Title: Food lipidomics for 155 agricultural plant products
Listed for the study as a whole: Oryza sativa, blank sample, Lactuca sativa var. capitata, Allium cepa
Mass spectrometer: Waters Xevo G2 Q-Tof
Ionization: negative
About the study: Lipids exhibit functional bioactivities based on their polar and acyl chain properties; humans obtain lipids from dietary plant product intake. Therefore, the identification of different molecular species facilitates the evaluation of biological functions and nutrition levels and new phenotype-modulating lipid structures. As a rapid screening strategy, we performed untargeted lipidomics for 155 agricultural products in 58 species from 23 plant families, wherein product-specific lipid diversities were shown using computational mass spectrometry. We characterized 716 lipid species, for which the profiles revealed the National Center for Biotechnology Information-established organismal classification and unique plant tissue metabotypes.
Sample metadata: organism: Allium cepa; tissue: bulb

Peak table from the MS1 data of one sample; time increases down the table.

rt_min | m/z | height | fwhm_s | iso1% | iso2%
3.40 | 855.5161 | 2.6e2 | 4 | - | -
3.41 | 697.4847 | 4.0e2 | 3 | - | -
3.41 | 855.4687 | 2.1e2 | 5 | - | -
3.41 | 210.9492 | 2.0e2 | 5 | - | -
3.41 | 182.8392 | 1.9e2 | 6 | - | -
3.43 | 142.8832 | 2.0e2 | 6 | - | -
3.43 | 159.9708 | 1.9e2 | 4 | - | -
3.43 | 673.4774 | 1.7e2 | 4 | - | -
3.44 | 692.4327 | 2.4e2 | 7 | - | -
3.44 | 177.9023 | 2.0e2 | 7 | - | -
3.45 | 843.5120 | 3.5e2 | 3 | - | -
3.45 | 106.0444 | 2.3e2 | 5 | - | -
3.45 | 728.4770 | 1.9e2 | 3 | - | -
3.45 | 684.5000 | 2.3e2 | 3 | - | -
3.46 | 144.9247 | 2.1e2 | 4 | - | -
3.46 | 160.8380 | 5.1e2 | 2 | - | -
3.46 | 1100.6493 | 3.5e2 | 2 | 57 | -
3.47 | 322.7149 | 4.0e2 | 9 | - | -
3.47 | 768.4295 | 2.3e2 | 2 | - | -
3.47 | 160.8440 | 2.3e2 | 6 | - | -
3.47 | 261.8908 | 3.4e2 | 4 | - | -
3.48 | 695.4603 | 5.9e2 | 4 | - | -
3.48 | 262.0004 | 2.0e2 | 2 | - | -
3.48 | 791.4120 | 1.9e2 | 3 | - | -
3.48 | 816.5385 | 3.1e2 | 2 | - | -
3.49 | 124.0522 | 2.2e2 | 3 | - | -
3.49 | 324.7110 | 1.9e2 | 4 | - | -
3.50 | 779.5331 | 5.9e2 | 3 | - | -
3.50 | 257.8184 | 4.9e2 | 4 | - | -
3.50 | 816.4637 | 3.9e2 | 2 | - | -
3.50 | 142.8844 | 3.4e2 | 3 | - | -
3.50 | 999.5656 | 3.1e2 | 1 | - | -
3.50 | 973.5451 | 4.9e2 | 3 | 28 | -
3.50 | 1095.5429 | 3.9e2 | 2 | - | -
3.51 | 320.7173 | 3.7e2 | 3 | - | -
3.51 | 998.5799 | 4.8e2 | 2 | - | -
3.51 | 764.5377 | 3.7e2 | 1 | - | -
3.51 | 935.5736 | 3.3e2 | 2 | - | -
3.51 | 162.8413 | 2.0e2 | 4 | - | -
3.52 | 814.5003 | 5.0e2 | 3 | - | -
3.52 | 199.8061 | 4.6e2 | 3 | - | -
3.52 | 318.7239 | 2.6e2 | 3 | - | -
3.52 | 755.5134 | 4.0e2 | 2 | - | -
3.52 | 116.9293 | 2.1e2 | 4 | - | -
3.52 | 931.4354 | 2.0e2 | 2 | - | -
3.52 | 221.8445 | 5.5e2 | 2 | - | -
3.52 | 929.4733 | 4.7e2 | 2 | 73 | -
3.52 | 974.5587 | 2.6e2 | 1 | - | -
3.53 | 324.7152 | 2.8e2 | 4 | - | -
3.53 | 263.8884 | 2.7e2 | 2 | - | -
3.54 | 691.4380 | 6.5e2 | 5 | - | -
3.54 | 255.8217 | 4.4e2 | 5 | - | -
3.54 | 939.4735 | 2.4e2 | 3 | - | -
3.54 | 694.4535 | 2.1e2 | 4 | - | -
3.54 | 299.8677 | 2.0e2 | 1 | - | -
3.54 | 262.0037 | 1.8e2 | 2 | - | -
3.55 | 929.4605 | 5.2e2 | 2 | - | -
3.55 | 741.4713 | 2.4e2 | 2 | - | -
3.55 | 820.5058 | 6.2e2 | 1 | 30 | -
3.55 | 931.4619 | 2.5e2 | 2 | - | -
3.55 | 219.9456 | 1.8e2 | 2 | - | -
3.55 | 917.4708 | 2.5e2 | 2 | - | -
3.55 | 142.8826 | 2.2e2 | 2 | - | -
3.55 | 732.5292 | 2.2e2 | 4 | - | -
3.56 | 199.8052 | 4.6e2 | 1 | - | -
3.56 | 297.8686 | 3.0e2 | 3 | - | -
3.56 | 261.8919 | 2.5e2 | 2 | - | -
3.56 | 101.9342 | 6.5e2 | 1 | - | -
3.56 | 160.8420 | 3.7e2 | 2 | - | -
3.56 | 778.5250 | 2.5e2 | 1 | - | -
3.56 | 760.5179 | 2.4e2 | 3 | - | -
3.56 | 696.4645 | 2.4e2 | 2 | - | -
3.57 | 195.8089 | 5.9e2 | 1 | - | -
3.57 | 182.8389 | 1.9e2 | 1 | - | -
3.57 | 320.7137 | 3.2e2 | 4 | - | -
3.57 | 257.8170 | 2.6e2 | 2 | - | -
3.59 | 696.4815 | 3.0e2 | 2 | - | -
3.59 | 164.8413 | 1.9e2 | 2 | - | -
3.59 | 221.8423 | 6.6e2 | 3 | - | -
3.59 | 691.4338 | 5.0e2 | 8 | - | -
3.59 | 199.8072 | 3.8e2 | 3 | - | -
3.59 | 697.4759 | 3.8e2 | 1 | - | -
3.59 | 956.4785 | 2.6e2 | 2 | - | -
3.60 | 261.8915 | 2.7e2 | 5 | - | -
3.60 | 698.5221 | 6.0e2 | 1 | - | -
3.60 | 822.5272 | 3.0e2 | 2 | - | -
3.60 | 223.8395 | 2.4e2 | 1 | - | -
3.60 | 859.5100 | 2.8e2 | 2 | - | -
3.61 | 692.4334 | 5.9e2 | 1 | - | -
3.61 | 761.5213 | 4.4e2 | 4 | 68 | -
3.61 | 736.4913 | 3.8e2 | 1 | - | -
3.61 | 219.9525 | 2.2e2 | 2 | - | -
3.61 | 318.7199 | 2.0e2 | 2 | - | -
3.61 | 142.8809 | 2.9e2 | 3 | - | -
3.61 | 804.5690 | 2.8e2 | 2 | - | -
3.62 | 816.5260 | 4.6e2 | 2 | - | -
3.62 | 137.0098 | 2.5e2 | 5 | - | -
3.62 | 715.5109 | 4.4e2 | 2 | - | -
3.62 | 841.4557 | 4.4e2 | 1 | - | -
3.62 | 694.4476 | 3.0e2 | 2 | - | -
3.63 | 195.8150 | 4.5e2 | 4 | - | -
3.63 | 564.4039 | 3.6e2 | 5 | - | -
3.63 | 742.5463 | 2.2e2 | 2 | - | -
3.63 | 781.5525 | 4.3e2 | 2 | - | -
3.63 | 807.5040 | 3.5e2 | 1 | - | -
3.64 | 160.8409 | 2.8e2 | 8 | - | -
3.64 | 485.2927 | 2.5e2 | 4 | - | -
3.65 | 814.5824 | 6.5e2 | 4 | - | -
3.65 | 806.5557 | 3.7e2 | 4 | - | -
3.65 | 692.4436 | 2.6e2 | 7 | - | -
3.66 | 911.4033 | 4.0e2 | 5 | - | -
3.66 | 695.4682 | 3.9e2 | 10 | - | -
3.66 | 1473.0829 | 3.6e2 | 4 | - | -
3.66 | 101.9324 | 2.1e2 | 3 | - | -
3.67 | 821.5502 | 2.0e2 | 6 | - | -
3.69 | 1577.0652 | 2.5e2 | 5 | - | -
3.69 | 839.5168 | 2.0e2 | 4 | - | -
3.71 | 838.4868 | 3.8e2 | 5 | - | -
3.72 | 742.5247 | 2.9e2 | 5 | - | -
3.73 | 1564.0587 | 5.4e2 | 4 | - | -
3.73 | 827.5159 | 4.0e2 | 4 | - | -
3.73 | 548.4720 | 2.4e2 | 3 | - | -
3.73 | 320.7130 | 3.7e2 | 7 | - | -
3.74 | 671.4731 | 5.3e2 | 16 | - | -
3.74 | 781.5475 | 5.0e2 | 4 | - | -
3.74 | 142.8830 | 4.4e2 | 3 | - | -
3.74 | 837.5092 | 4.0e2 | 4 | - | -
3.74 | 219.8451 | 3.6e2 | 9 | - | -
3.75 | 1463.0586 | 3.6e2 | 7 | - | -
3.75 | 808.5689 | 3.4e2 | 4 | - | -
3.75 | 752.5242 | 3.2e2 | 4 | - | -
3.77 | 1462.0738 | 4.8e2 | 4 | - | -
3.77 | 101.9354 | 3.6e2 | 6 | - | -
3.77 | 827.5532 | 3.1e2 | 6 | - | -
3.77 | 823.5205 | 2.0e2 | 4 | - | -
3.78 | 109.0396 | 6.6e2 | 7 | - | -
3.78 | 322.7117 | 4.8e2 | 6 | - | -
3.78 | 882.4046 | 3.2e2 | 6 | - | -
3.78 | 137.0102 | 3.0e2 | 6 | - | -
3.78 | 144.8830 | 2.4e2 | 6 | - | -
3.78 | 1573.0722 | 1.8e2 | 5 | - | -
3.80 | 1479.0815 | 6.7e2 | 5 | 126 | -
3.80 | 908.3478 | 4.8e2 | 4 | - | -
3.80 | 813.4826 | 3.8e2 | 5 | - | -
3.80 | 197.8117 | 3.4e2 | 5 | - | -
3.80 | 912.4057 | 2.3e2 | 4 | - | -
3.81 | 1492.0234 | 5.5e2 | 2 | - | -
3.81 | 691.4289 | 3.5e2 | 6 | - | -
3.81 | 683.4718 | 2.6e2 | 3 | - | -
3.82 | 123.0551 | 2.4e2 | 4 | - | -
3.82 | 698.4654 | 1.8e2 | 8 | - | -
3.85 | 758.5136 | 5.7e2 | 2 | - | -
3.85 | 724.4972 | 3.7e2 | 4 | - | -
3.85 | 653.5039 | 2.3e2 | 5 | - | -
3.85 | 867.4966 | 2.1e2 | 6 | - | -
3.86 | 772.5399 | 5.4e2 | 4 | - | -
3.86 | 1478.0697 | 4.1e2 | 2 | - | -
3.86 | 702.5509 | 3.7e2 | 3 | - | -
3.86 | 879.3519 | 2.0e2 | 6 | - | -
3.86 | 817.4632 | 2.0e2 | 3 | - | -
3.86 | 672.4652 | 1.9e2 | 4 | - | -
3.86 | 774.5292 | 1.7e2 | 2 | - | -
3.86 | 799.5827 | 4.0e2 | 5 | - | -
3.86 | 738.5370 | 3.7e2 | 4 | - | -
3.86 | 1459.0929 | 2.5e2 | 3 | - | -
3.86 | 900.5657 | 5.2e2 | 3 | - | -
3.86 | 870.3282 | 4.0e2 | 2 | - | -
3.86 | 872.5471 | 2.0e2 | 5 | - | -
3.88 | 818.5475 | 3.3e2 | 3 | - | -
3.88 | 1100.5901 | 3.1e2 | 4 | - | -
3.88 | 1580.0740 | 2.2e2 | 6 | - | -
3.88 | 107.0222 | 2.1e2 | 9 | - | -
3.90 | 1002.6014 | 5.0e2 | 6 | 82 | -
3.90 | 892.4102 | 4.8e2 | 5 | - | -
3.90 | 872.3230 | 2.9e2 | 7 | - | -
3.91 | 978.5784 | 2.0e2 | 5 | - | -
3.92 | 842.4567 | 3.9e2 | 3 | - | -
3.92 | 866.5367 | 2.2e2 | 3 | - | -
3.93 | 142.8812 | 3.0e2 | 7 | - | -
3.93 | 195.8131 | 2.3e2 | 10 | - | -
3.95 | 693.4409 | 5.2e2 | 7 | - | -
3.95 | 801.5375 | 4.4e2 | 11 | - | -
3.95 | 320.7192 | 4.2e2 | 14 | - | -
3.95 | 936.4589 | 3.0e2 | 8 | - | -
3.95 | 137.0099 | 2.7e2 | 7 | - | -
3.95 | 110.0382 | 2.2e2 | 10 | - | -
3.97 | 109.0413 | 5.8e2 | 10 | - | -
3.97 | 879.5321 | 4.4e2 | 9 | - | -
3.97 | 817.5422 | 4.3e2 | 11 | - | -
3.97 | 197.8074 | 3.9e2 | 6 | - | -
3.97 | 936.5215 | 3.4e2 | 6 | - | -
3.97 | 159.9780 | 2.7e2 | 5 | - | -
3.98 | 824.5526 | 5.8e2 | 4 | - | -
3.98 | 774.5608 | 3.5e2 | 9 | - | -
4.00 | 106.0412 | 2.7e2 | 8 | - | -
4.00 | 697.4904 | 2.5e2 | 7 | - | -
4.01 | 768.5466 | 2.4e2 | 4 | - | -
4.03 | 877.5637 | 5.7e2 | 5 | - | -
4.05 | 878.5426 | 5.4e2 | 6 | - | -
4.07 | 850.5541 | 4.6e2 | 5 | - | -
4.07 | 843.5490 | 4.2e2 | 10 | - | -
4.07 | 954.5976 | 4.0e2 | 6 | - | -
4.07 | 818.5274 | 3.7e2 | 10 | - | -
4.07 | 888.5674 | 3.4e2 | 7 | - | -
4.07 | 1076.5774 | 3.0e2 | 5 | - | -
4.09 | 815.5588 | 6.7e2 | 4 | - | -
4.09 | 915.5950 | 5.0e2 | 6 | 76 | -
4.09 | 940.5428 | 2.9e2 | 6 | 58 | -
4.09 | 789.5462 | 2.3e2 | 7 | - | -
4.09 | 999.6426 | 2.2e2 | 2 | - | -
4.09 | 816.5340 | 5.9e2 | 13 | - | -
4.10 | 902.5759 | 6.2e2 | 3 | - | -
4.10 | 829.5522 | 4.9e2 | 2 | - | -
4.10 | 157.9283 | 3.6e2 | 2 | - | -
4.10 | 695.4597 | 2.7e2 | 6 | - | -
4.12 | 1101.6078 | 6.6e2 | 3 | 95 | -
4.12 | 942.6275 | 5.2e2 | 3 | - | -
4.13 | 158.9715 | 6.5e2 | 7 | - | -
4.13 | 1025.6597 | 6.3e2 | 3 | - | -
4.13 | 776.5482 | 4.4e2 | 4 | - | -
4.13 | 695.4748 | 3.5e2 | 3 | - | -
4.13 | 766.5418 | 2.9e2 | 2 | - | -
4.13 | 671.4675 | 5.9e2 | 11 | 33 | -
4.13 | 727.5059 | 5.0e2 | 3 | - | -
4.13 | 990.6380 | 4.3e2 | 4 | - | -
4.13 | 670.4648 | 4.1e2 | 4 | - | -
4.13 | 691.4347 | 4.1e2 | 7 | - | -
4.13 | 1041.5833 | 3.0e2 | 3 | - | -
4.13 | 820.5605 | 2.1e2 | 10 | - | -
4.14 | 673.4857 | 5.1e2 | 2 | - | -
4.14 | 195.8093 | 3.6e2 | 3 | - | -
4.14 | 868.5523 | 3.2e2 | 2 | - | -
4.14 | 760.5176 | 2.6e2 | 7 | - | -
4.14 | 699.4924 | 2.4e2 | 6 | - | -
4.14 | 123.0583 | 2.2e2 | 12 | - | -
4.15 | 844.5493 | 1.8e2 | 5 | - | -
4.16 | 855.5175 | 5.1e2 | 8 | - | -
4.16 | 142.8834 | 3.9e2 | 14 | - | -
4.17 | 686.4753 | 3.1e2 | 4 | - | -
4.19 | 812.4865 | 6.0e2 | 8 | - | -
4.19 | 805.5638 | 4.9e2 | 6 | - | -
4.22 | 770.5745 | 4.6e2 | 5 | - | -
4.22 | 794.5345 | 3.4e2 | 8 | - | -
4.22 | 1474.0669 | 3.3e2 | 5 | - | -
4.22 | 142.8796 | 3.0e2 | 8 | - | -
4.24 | 1586.1478 | 4.0e2 | 8 | 68 | -
4.24 | 1457.0515 | 3.2e2 | 5 | - | -
4.26 | 819.5487 | 5.4e2 | 9 | - | -
4.26 | 144.8817 | 5.2e2 | 17 | - | -
4.28 | 692.4362 | 1.8e2 | 5 | - | -
4.29 | 1031.6070 | 2.5e2 | 4 | - | -
4.31 | 1077.6042 | 4.4e2 | 4 | - | -
4.31 | 878.5622 | 3.4e2 | 8 | - | -
4.31 | 896.5592 | 3.0e2 | 8 | - | -
4.31 | 791.5643 | 3.0e2 | 6 | - | -
4.31 | 157.9320 | 2.4e2 | 3 | - | -
4.31 | 942.5423 | 2.2e2 | 6 | - | -
4.31 | 182.8377 | 1.9e2 | 10 | - | -
4.33 | 808.5042 | 2.6e2 | 3 | - | -
4.33 | 1017.6160 | 2.6e2 | 4 | - | -
4.33 | 485.2916 | 2.3e2 | 6 | - | -
4.33 | 897.5740 | 2.1e2 | 12 | - | -
4.34 | 769.5615 | 5.4e2 | 5 | - | -
4.34 | 124.0511 | 2.8e2 | 5 | - | -
4.34 | 107.0241 | 1.8e2 | 13 | - | -
4.34 | 820.5584 | 5.2e2 | 6 | - | -
4.34 | 870.5502 | 3.8e2 | 10 | - | -
4.35 | 794.5391 | 6.7e2 | 6 | - | -
4.35 | 992.6463 | 3.2e2 | 4 | - | -
4.36 | 856.5908 | 1.8e2 | 3 | - | -
4.37 | 1103.6316 | 4.0e2 | 3 | - | -
4.37 | 791.5610 | 3.1e2 | 4 | - | -
4.37 | 871.5919 | 2.4e2 | 9 | - | -
4.38 | 766.5430 | 6.0e2 | 4 | - | -
4.38 | 120.0570 | 2.1e2 | 3 | - | -
4.38 | 187.9411 | 4.8e2 | 3 | - | -
4.38 | 881.5550 | 4.1e2 | 6 | - | -
4.38 | 831.5820 | 3.2e2 | 6 | - | -
4.38 | 829.7504 | 2.2e2 | 3 | - | -
4.38 | 101.9313 | 2.0e2 | 3 | - | -
4.39 | 671.4602 | 4.3e2 | 9 | - | -
4.39 | 799.5590 | 4.0e2 | 4 | - | -
4.39 | 1043.6163 | 2.4e2 | 3 | - | -
4.39 | 1008.6197 | 2.4e2 | 2 | - | -
4.39 | 695.4734 | 2.2e2 | 4 | - | -
4.39 | 846.5787 | 2.1e2 | 8 | - | -
4.40 | 789.5252 | 2.6e2 | 4 | - | -
4.40 | 870.5663 | 2.3e2 | 2 | - | -
4.40 | 819.5569 | 6.4e2 | 8 | - | -
4.40 | 820.5435 | 3.8e2 | 7 | - | -
4.40 | 1104.6220 | 3.1e2 | 4 | - | -
4.40 | 432.6197 | 2.3e2 | 1 | - | -
4.40 | 320.7066 | 2.0e2 | 12 | - | -
4.41 | 195.8098 | 4.6e2 | 7 | - | -
4.41 | 693.4465 | 3.6e2 | 3 | - | -
4.41 | 715.5098 | 3.5e2 | 3 | - | -
4.41 | 819.5922 | 2.4e2 | 3 | - | -
4.41 | 868.5581 | 2.4e2 | 2 | - | -
4.41 | 817.5712 | 6.7e2 | 8 | - | -
4.41 | 694.4490 | 3.4e2 | 5 | - | -
4.41 | 739.5384 | 1.8e2 | 3 | - | -
4.41 | 822.5546 | 2.3e2 | 4 | - | -
4.43 | 774.4813 | 3.2e2 | 3 | - | -
4.43 | 843.5905 | 2.7e2 | 7 | - | -
4.43 | 137.0074 | 2.3e2 | 6 | - | -
4.45 | 485.2778 | 4.2e2 | 6 | - | -
4.45 | 816.4547 | 3.8e2 | 3 | - | -
4.46 | 814.4994 | 6.5e2 | 6 | - | -
4.46 | 671.4738 | 5.1e2 | 10 | - | -
4.46 | 857.5377 | 3.6e2 | 12 | - | -
4.46 | 1436.0657 | 3.6e2 | 5 | - | -
4.46 | 134.0343 | 1.8e2 | 5 | - | -
4.47 | 795.5468 | 4.9e2 | 10 | - | -
4.47 | 872.5670 | 4.0e2 | 9 | - | -
4.47 | 1015.6584 | 2.1e2 | 3 | - | -
4.49 | 856.5478 | 6.5e2 | 12 | - | -
4.49 | 954.5250 | 2.9e2 | 7 | - | -
4.50 | 856.5365 | 6.5e2 | 15 | - | -
4.50 | 144.8841 | 2.4e2 | 8 | - | -
4.51 | 672.4640 | 2.3e2 | 11 | - | -
4.53 | 796.5494 | 5.8e2 | 3 | - | -
4.53 | 873.5595 | 2.0e2 | 12 | - | -
4.54 | 840.5161 | 4.0e2 | 5 | - | -
4.54 | 695.4655 | 3.8e2 | 10 | - | -
4.54 | 691.4417 | 3.3e2 | 4 | - | -
4.56 | 842.4592 | 3.0e2 | 7 | - | -
4.57 | 798.6120 | 4.2e2 | 7 | - | -
4.57 | 874.5930 | 2.4e2 | 5 | - | -
4.58 | 195.8128 | 4.3e2 | 7 | - | -
4.59 | 899.5823 | 4.1e2 | 2 | - | -
4.59 | 115.9196 | 2.0e2 | 5 | - | -
4.59 | 827.5625 | 1.9e2 | 6 | - | -
4.59 | 869.6040 | 1.9e2 | 6 | - | -
4.61 | 219.8471 | 5.1e2 | 2 | - | -
4.61 | 847.5871 | 6.5e2 | 8 | - | -
4.61 | 180.8429 | 6.3e2 | 7 | - | -
4.61 | 822.5651 | 6.0e2 | 11 | - | -
4.61 | 110.0405 | 2.0e2 | 6 | - | -
4.62 | 691.4359 | 6.6e2 | 2 | - | -
4.62 | 744.5796 | 4.1e2 | 2 | - | -
4.62 | 732.5884 | 3.0e2 | 2 | - | -
4.62 | 982.5030 | 2.6e2 | 3 | - | -
4.62 | 868.6197 | 2.1e2 | 3 | - | -
4.63 | 884.5444 | 4.8e2 | 3 | - | -
4.63 | 826.5542 | 4.6e2 | 3 | - | -
4.63 | 918.5441 | 2.3e2 | 6 | - | -
4.63 | 324.7088 | 2.2e2 | 6 | - | -
4.64 | 826.5671 | 4.2e2 | 6 | - | -
4.64 | 197.8103 | 5.7e2 | 3 | - | -
4.64 | 561.4935 | 4.4e2 | 2 | - | -
4.64 | 798.6008 | 2.6e2 | 4 | - | -
4.64 | 691.4462 | 5.6e2 | 3 | - | -
4.64 | 944.5626 | 3.0e2 | 5 | - | -
4.65 | 716.5230 | 6.3e2 | 2 | - | -
4.65 | 873.5873 | 2.5e2 | 5 | - | -
4.65 | 794.5442 | 6.1e2 | 5 | - | -
4.65 | 573.4915 | 3.4e2 | 4 | - | -
4.66 | 694.4624 | 5.2e2 | 1 | - | -
4.66 | 801.5663 | 4.6e2 | 2 | - | -
4.66 | 883.5501 | 3.4e2 | 5 | - | -
4.66 | 159.9757 | 2.6e2 | 3 | - | -
4.66 | 137.0085 | 2.6e2 | 5 | - | -
4.66 | 671.4714 | 5.6e2 | 6 | - | -
4.66 | 164.8347 | 2.2e2 | 3 | - | -
4.67 | 829.5663 | 4.0e2 | 2 | - | -
4.67 | 847.5762 | 3.6e2 | 3 | 68 | -
4.67 | 123.0566 | 2.0e2 | 2 | - | -
4.67 | 770.5533 | 3.6e2 | 3 | - | -
4.67 | 134.0348 | 2.5e2 | 4 | - | -
4.67 | 844.5998 | 1.9e2 | 2 | - | -
4.67 | 257.8181 | 1.8e2 | 3 | - | -
4.67 | 769.4008 | 1.8e2 | 2 | - | -
4.68 | 148.0539 | 4.8e2 | 1 | - | -
4.68 | 795.5506 | 3.7e2 | 2 | - | -
4.68 | 144.8810 | 3.6e2 | 4 | - | -
4.68 | 101.9335 | 2.3e2 | 1 | - | -
4.69 | 821.5658 | 4.6e2 | 3 | - | -
4.69 | 130.0422 | 4.5e2 | 2 | - | -
4.69 | 697.4768 | 3.4e2 | 4 | - | -
4.69 | 873.6137 | 2.0e2 | 3 | - | -
4.69 | 144.9224 | 4.4e2 | 2 | - | -
4.69 | 730.5333 | 3.6e2 | 5 | - | -
4.70 | 818.5895 | 4.9e2 | 4 | - | -
4.70 | 144.8845 | 3.6e2 | 2 | - | -
4.70 | 160.8404 | 2.0e2 | 3 | - | -
4.70 | 856.6053 | 5.2e2 | 5 | - | -
4.71 | 991.6511 | 3.8e2 | 4 | - | -
4.71 | 692.4412 | 3.6e2 | 2 | - | -
4.71 | 134.0366 | 2.4e2 | 3 | - | -
4.71 | 255.8215 | 2.3e2 | 3 | - | -
4.71 | 199.8067 | 3.7e2 | 8 | - | -
4.72 | 829.5778 | 4.3e2 | 5 | - | -
4.72 | 136.0506 | 3.3e2 | 2 | - | -
4.72 | 219.9506 | 1.8e2 | 2 | - | -
4.72 | 695.4615 | 4.2e2 | 5 | - | -
4.73 | 882.5536 | 4.2e2 | 2 | - | -
4.73 | 320.7225 | 4.5e2 | 2 | - | -
4.73 | 844.5812 | 3.0e2 | 1 | - | -
4.73 | 694.4476 | 2.8e2 | 3 | - | -
4.73 | 847.5663 | 2.8e2 | 2 | - | -
